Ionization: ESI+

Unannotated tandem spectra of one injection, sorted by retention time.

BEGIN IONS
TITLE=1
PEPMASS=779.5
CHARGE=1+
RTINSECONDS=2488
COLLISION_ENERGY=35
327.5 6
329.0 7
349.1 7
444.5 8
500.4 100
501.3 31
518.3 58
519.5 10
595.7 20
666.5 18
667.6 16
681.6 19
717.8 11
760.3 11
END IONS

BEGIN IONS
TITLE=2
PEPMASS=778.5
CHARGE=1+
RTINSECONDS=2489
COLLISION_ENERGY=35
372.3 4
373.0 7
383.3 4
395.0 11
421.6 7
500.3 100
505.0 24
518.3 91
595.5 23
638.1 12
665.7 18
666.4 25
742.4 11
760.5 25
END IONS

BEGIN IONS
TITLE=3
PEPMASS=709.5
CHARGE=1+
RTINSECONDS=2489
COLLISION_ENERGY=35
596.6 12
597.5 100
END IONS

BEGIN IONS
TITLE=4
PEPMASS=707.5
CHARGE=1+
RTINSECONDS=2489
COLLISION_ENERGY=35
595.4 100
613.5 7
END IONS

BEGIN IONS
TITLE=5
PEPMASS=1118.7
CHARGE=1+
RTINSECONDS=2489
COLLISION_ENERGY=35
486.7 47
524.4 100
664.2 23
827.5 70
859.8 26
876.9 42
881.1 9
956.4 29
1006.2 45
1016.6 10
1092.1 54
1100.9 26
END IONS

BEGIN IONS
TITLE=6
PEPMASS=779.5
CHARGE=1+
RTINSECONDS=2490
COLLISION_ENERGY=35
394.5 19
411.3 9
453.7 6
471.4 23
499.1 11
500.4 88
501.4 43
518.5 73
596.6 16
663.7 13
667.4 100
715.1 9
735.7 29
760.9 14
END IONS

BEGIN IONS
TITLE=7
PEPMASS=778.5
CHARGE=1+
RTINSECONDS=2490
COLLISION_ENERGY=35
306.2 6
442.3 7
455.3 7
470.4 20
500.3 73
518.3 100
520.6 13
540.1 19
595.3 10
630.2 15
666.2 36
666.9 47
679.5 12
760.6 35
END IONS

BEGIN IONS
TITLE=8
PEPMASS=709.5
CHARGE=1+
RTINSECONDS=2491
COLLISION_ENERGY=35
596.4 9
597.5 100
END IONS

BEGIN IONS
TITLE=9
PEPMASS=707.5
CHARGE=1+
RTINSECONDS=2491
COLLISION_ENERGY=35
447.2 4
539.4 5
595.5 100
609.3 4
613.5 5
675.8 3
END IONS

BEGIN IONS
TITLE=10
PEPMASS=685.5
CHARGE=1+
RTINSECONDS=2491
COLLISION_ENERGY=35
317.3 35
349.5 26
407.2 30
421.4 32
423.0 15
429.1 28
447.3 18
473.5 21
565.6 21
573.4 100
574.5 39
587.4 28
626.5 17
667.5 20
END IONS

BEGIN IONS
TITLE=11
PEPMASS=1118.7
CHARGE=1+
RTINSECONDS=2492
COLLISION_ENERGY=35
524.4 39
749.5 21
919.6 100
961.4 27
962.2 61
1044.8 33
1091.7 33
END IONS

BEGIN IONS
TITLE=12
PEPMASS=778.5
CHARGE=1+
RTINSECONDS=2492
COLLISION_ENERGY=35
309.4 3
317.6 6
420.5 7
441.6 21
500.4 100
504.9 9
518.4 59
520.4 15
537.1 23
546.9 4
561.2 5
575.4 13
595.4 18
666.3 92
END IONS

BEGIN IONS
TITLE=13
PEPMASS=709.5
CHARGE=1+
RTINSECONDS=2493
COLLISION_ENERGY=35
579.5 4
597.0 27
597.6 100
END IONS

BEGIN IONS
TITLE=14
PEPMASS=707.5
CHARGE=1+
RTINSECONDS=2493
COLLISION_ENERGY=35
559.6 3
595.5 100
689.4 6
END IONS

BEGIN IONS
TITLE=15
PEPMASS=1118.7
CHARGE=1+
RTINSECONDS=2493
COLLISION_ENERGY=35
323.4 48
524.2 36
625.3 65
795.6 38
910.9 100
988.7 14
990.8 31
1044.5 16
1060.8 63
1082.4 34
END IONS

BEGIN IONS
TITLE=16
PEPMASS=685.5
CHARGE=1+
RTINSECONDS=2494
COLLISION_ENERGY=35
279.1 79
317.4 25
327.3 26
331.5 24
355.2 22
373.2 18
405.3 33
426.2 23
429.3 68
432.5 22
489.3 25
573.6 47
616.9 47
667.2 100
END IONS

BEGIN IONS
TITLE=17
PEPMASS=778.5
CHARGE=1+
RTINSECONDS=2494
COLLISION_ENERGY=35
229.6 17
300.9 9
371.1 15
443.1 9
455.4 16
486.7 12
500.5 100
518.4 90
562.0 3
595.8 7
659.5 14
666.6 11
723.4 10
760.3 9
END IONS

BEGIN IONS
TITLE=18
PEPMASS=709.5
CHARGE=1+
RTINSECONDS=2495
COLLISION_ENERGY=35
597.4 100
END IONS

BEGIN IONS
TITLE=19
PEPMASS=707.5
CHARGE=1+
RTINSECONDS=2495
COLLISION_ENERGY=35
521.5 4
595.5 100
609.6 4
675.5 4
END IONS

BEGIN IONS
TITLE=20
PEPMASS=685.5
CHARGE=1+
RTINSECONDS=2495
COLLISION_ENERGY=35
203.1 36
213.3 22
385.5 24
387.4 22
405.2 23
415.5 15
428.4 45
473.4 16
531.3 41
573.5 21
587.0 28
587.6 100
640.3 18
666.8 17
END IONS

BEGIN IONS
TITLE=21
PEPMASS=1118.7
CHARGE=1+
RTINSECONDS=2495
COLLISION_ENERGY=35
517.6 14
524.4 31
687.9 20
867.0 53
971.7 31
976.7 35
1075.6 100
1091.8 28
1101.3 20
END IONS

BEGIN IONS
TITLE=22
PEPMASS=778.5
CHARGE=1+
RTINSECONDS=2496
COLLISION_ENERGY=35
352.5 24
500.3 77
505.3 5
518.2 100
548.1 15
549.5 3
558.4 30
593.5 5
595.5 49
666.4 5
679.3 11
680.7 10
742.0 8
END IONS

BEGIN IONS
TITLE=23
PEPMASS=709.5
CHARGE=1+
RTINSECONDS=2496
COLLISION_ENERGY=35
597.4 100
691.4 4
END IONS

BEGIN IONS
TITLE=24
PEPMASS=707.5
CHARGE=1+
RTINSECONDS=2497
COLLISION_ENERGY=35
521.6 3
595.5 100
613.6 7
689.4 3
END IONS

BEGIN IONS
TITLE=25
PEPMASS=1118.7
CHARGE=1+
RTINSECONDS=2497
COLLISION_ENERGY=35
370.2 42
431.6 59
444.5 33
556.6 31
602.8 42
763.5 26
877.7 63
1008.4 15
1089.9 100
1091.3 68
1100.7 47
END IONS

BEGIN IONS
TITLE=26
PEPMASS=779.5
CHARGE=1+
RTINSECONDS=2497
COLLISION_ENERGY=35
389.4 7
441.1 15
500.3 100
501.4 32
518.3 61
519.4 11
595.4 14
660.6 6
666.6 7
667.4 21
685.5 5
700.6 10
703.4 12
727.8 8
END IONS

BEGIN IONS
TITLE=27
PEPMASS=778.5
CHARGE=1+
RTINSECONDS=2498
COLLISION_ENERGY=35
267.1 8
433.7 13
472.3 16
500.4 100
518.4 98
560.2 10
595.3 25
622.2 9
665.7 12
666.6 34
684.7 13
698.3 8
742.8 14
760.8 23
END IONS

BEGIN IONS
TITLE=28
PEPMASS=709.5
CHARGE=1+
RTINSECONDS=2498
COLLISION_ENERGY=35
596.6 12
597.5 100
END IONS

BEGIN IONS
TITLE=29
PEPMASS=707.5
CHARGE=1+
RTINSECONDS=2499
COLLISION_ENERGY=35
521.4 4
595.5 100
613.5 5
END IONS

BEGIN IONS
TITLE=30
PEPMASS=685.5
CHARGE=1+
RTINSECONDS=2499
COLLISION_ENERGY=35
213.1 15
251.0 28
279.3 14
332.3 43
415.0 17
429.3 15
447.1 14
472.8 23
521.3 14
573.4 77
587.4 100
639.4 29
658.2 17
667.3 32
END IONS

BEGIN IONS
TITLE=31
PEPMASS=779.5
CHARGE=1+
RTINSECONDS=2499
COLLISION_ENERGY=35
375.2 27
500.3 100
501.4 73
518.4 36
548.1 52
558.8 29
595.4 32
596.6 56
658.1 64
659.5 43
667.7 90
694.1 54
743.7 72
761.0 65
END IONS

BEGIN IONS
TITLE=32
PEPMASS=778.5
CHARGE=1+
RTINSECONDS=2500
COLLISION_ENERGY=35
309.2 18
387.6 14
442.3 8
447.1 6
500.3 100
518.3 65
585.1 7
596.0 19
615.7 6
647.1 6
666.1 7
697.4 11
742.4 10
759.2 7
END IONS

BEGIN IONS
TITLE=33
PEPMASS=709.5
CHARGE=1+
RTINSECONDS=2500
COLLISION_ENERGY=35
596.4 11
597.6 100
691.3 4
END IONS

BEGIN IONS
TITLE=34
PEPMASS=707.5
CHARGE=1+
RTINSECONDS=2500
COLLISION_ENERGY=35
521.5 4
595.4 100
613.6 3
END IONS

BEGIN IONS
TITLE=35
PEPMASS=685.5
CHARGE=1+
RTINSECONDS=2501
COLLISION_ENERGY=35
279.3 48
316.9 66
317.6 36
372.9 33
429.1 97
447.2 85
455.4 35
555.3 36
573.3 100
587.3 95
591.6 58
605.5 36
639.3 56
668.0 45
END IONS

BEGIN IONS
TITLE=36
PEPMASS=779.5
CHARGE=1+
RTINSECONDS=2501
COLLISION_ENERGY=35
349.2 9
356.9 9
419.4 9
500.4 100
501.4 19
518.2 83
519.3 17
595.5 10
660.2 24
667.6 56
693.4 12
697.4 10
713.2 11
721.3 17
END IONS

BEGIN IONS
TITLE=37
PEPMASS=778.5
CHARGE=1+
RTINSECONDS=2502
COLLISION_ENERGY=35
383.6 5
404.2 12
439.6 8
499.2 7
500.4 81
518.3 100
528.3 6
548.7 24
579.2 6
595.6 25
597.3 13
666.6 14
680.4 30
760.3 9
END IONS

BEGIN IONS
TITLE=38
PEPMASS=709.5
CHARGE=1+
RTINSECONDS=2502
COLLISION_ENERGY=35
596.9 19
597.5 100
END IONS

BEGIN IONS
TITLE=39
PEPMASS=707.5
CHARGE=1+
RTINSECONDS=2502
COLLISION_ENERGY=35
539.4 7
595.5 100
613.5 8
689.6 4
END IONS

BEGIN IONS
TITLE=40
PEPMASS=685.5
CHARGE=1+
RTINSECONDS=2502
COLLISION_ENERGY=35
237.2 14
278.8 19
313.3 33
317.2 30
403.2 16
429.2 24
447.2 21
472.5 15
503.2 13
573.7 100
587.6 48
601.1 20
639.3 13
653.6 14
END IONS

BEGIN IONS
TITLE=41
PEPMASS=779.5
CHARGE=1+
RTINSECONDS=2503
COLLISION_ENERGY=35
318.4 7
331.5 8
341.2 7
387.2 10
451.1 17
500.4 100
518.4 44
519.3 18
543.6 8
595.4 16
660.6 6
667.6 45
681.5 16
711.5 7
END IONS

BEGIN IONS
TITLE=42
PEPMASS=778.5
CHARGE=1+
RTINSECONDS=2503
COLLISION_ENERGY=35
265.5 7
309.1 8
368.6 9
371.1 15
461.0 7
497.3 9
500.3 100
518.1 19
520.4 7
597.6 7
666.7 15
743.2 19
744.6 24
760.4 10
END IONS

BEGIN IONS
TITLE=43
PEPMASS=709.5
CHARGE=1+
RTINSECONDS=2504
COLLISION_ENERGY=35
596.7 17
597.5 100
END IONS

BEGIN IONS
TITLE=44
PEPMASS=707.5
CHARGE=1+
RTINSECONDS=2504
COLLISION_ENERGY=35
521.5 5
595.4 100
613.6 7
689.3 3
END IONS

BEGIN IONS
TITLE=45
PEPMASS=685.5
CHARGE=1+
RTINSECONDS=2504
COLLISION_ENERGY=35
223.1 16
240.1 42
293.0 17
313.3 26
317.7 15
318.5 15
433.1 16
534.8 34
537.3 39
573.4 100
587.5 50
627.4 50
649.7 15
667.3 20
END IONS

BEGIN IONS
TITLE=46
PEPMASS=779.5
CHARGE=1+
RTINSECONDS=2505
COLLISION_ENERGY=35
328.3 11
500.3 100
501.4 91
518.4 62
519.5 15
526.4 9
545.2 9
595.5 39
623.4 9
659.3 18
667.7 48
703.1 7
743.9 8
761.5 47
END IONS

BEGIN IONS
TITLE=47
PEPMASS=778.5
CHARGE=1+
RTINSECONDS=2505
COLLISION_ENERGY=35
317.1 26
387.2 24
456.4 20
499.7 35
500.4 100
518.3 70
550.5 18
570.5 11
615.7 12
645.8 17
665.4 31
666.5 17
700.5 30
727.6 35
END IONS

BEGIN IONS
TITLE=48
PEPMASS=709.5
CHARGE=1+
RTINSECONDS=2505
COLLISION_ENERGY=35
597.4 100
691.3 3
END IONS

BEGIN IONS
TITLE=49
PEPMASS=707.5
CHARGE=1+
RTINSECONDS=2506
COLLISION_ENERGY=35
521.5 5
559.4 3
595.4 100
613.5 5
END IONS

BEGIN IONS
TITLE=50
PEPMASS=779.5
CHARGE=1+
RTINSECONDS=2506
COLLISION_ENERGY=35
329.1 6
455.1 4
475.8 7
500.3 100
501.4 25
518.4 69
519.4 14
569.3 5
596.4 8
637.6 5
667.5 24
735.1 8
761.3 12
762.4 10
END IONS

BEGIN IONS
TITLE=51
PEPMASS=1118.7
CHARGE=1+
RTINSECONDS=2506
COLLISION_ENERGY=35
339.2 45
524.4 18
652.5 44
748.8 49
827.8 39
838.2 21
877.7 30
885.9 37
897.7 63
908.7 25
956.3 73
994.9 100
1058.2 54
1091.7 19
END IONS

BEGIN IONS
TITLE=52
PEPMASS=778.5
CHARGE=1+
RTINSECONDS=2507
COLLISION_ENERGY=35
299.3 14
484.3 5
500.3 100
518.4 76
535.5 11
591.8 4
595.4 22
741.7 6
END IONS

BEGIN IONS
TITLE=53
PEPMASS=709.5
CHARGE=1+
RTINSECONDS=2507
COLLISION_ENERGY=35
596.8 12
597.5 100
END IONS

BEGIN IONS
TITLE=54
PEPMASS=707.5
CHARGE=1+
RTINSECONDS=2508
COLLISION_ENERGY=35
577.5 4
595.4 100
613.5 5
END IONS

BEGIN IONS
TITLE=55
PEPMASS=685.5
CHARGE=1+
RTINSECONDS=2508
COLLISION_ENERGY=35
261.2 45
275.3 26
317.1 27
341.2 24
366.2 31
374.0 35
429.3 100
447.1 28
573.9 31
587.4 76
603.0 37
625.3 25
653.1 51
667.3 64
END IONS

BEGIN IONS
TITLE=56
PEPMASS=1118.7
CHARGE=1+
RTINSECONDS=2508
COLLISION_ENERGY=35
323.1 97
524.4 92
760.1 54
764.6 100
1001.5 54
1072.4 85
1090.9 64
1092.0 82
END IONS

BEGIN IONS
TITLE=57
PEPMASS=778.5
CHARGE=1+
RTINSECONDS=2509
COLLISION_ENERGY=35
370.7 9
387.7 16
500.4 100
518.1 50
541.5 8
545.6 6
565.6 5
611.3 4
665.5 14
680.3 18
720.0 6
END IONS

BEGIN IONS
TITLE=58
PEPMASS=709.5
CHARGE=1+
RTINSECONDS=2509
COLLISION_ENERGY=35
597.4 100
END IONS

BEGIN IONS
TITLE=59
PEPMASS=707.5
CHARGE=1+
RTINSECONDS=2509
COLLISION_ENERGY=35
595.6 100
675.5 5
689.9 4
END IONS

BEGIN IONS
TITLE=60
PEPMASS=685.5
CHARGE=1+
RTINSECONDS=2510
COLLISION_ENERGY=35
236.7 28
252.9 16
257.1 18
261.3 18
293.4 20
423.2 22
429.1 41
446.9 41
513.2 22
541.9 45
573.3 100
587.1 43
626.3 20
666.9 42
END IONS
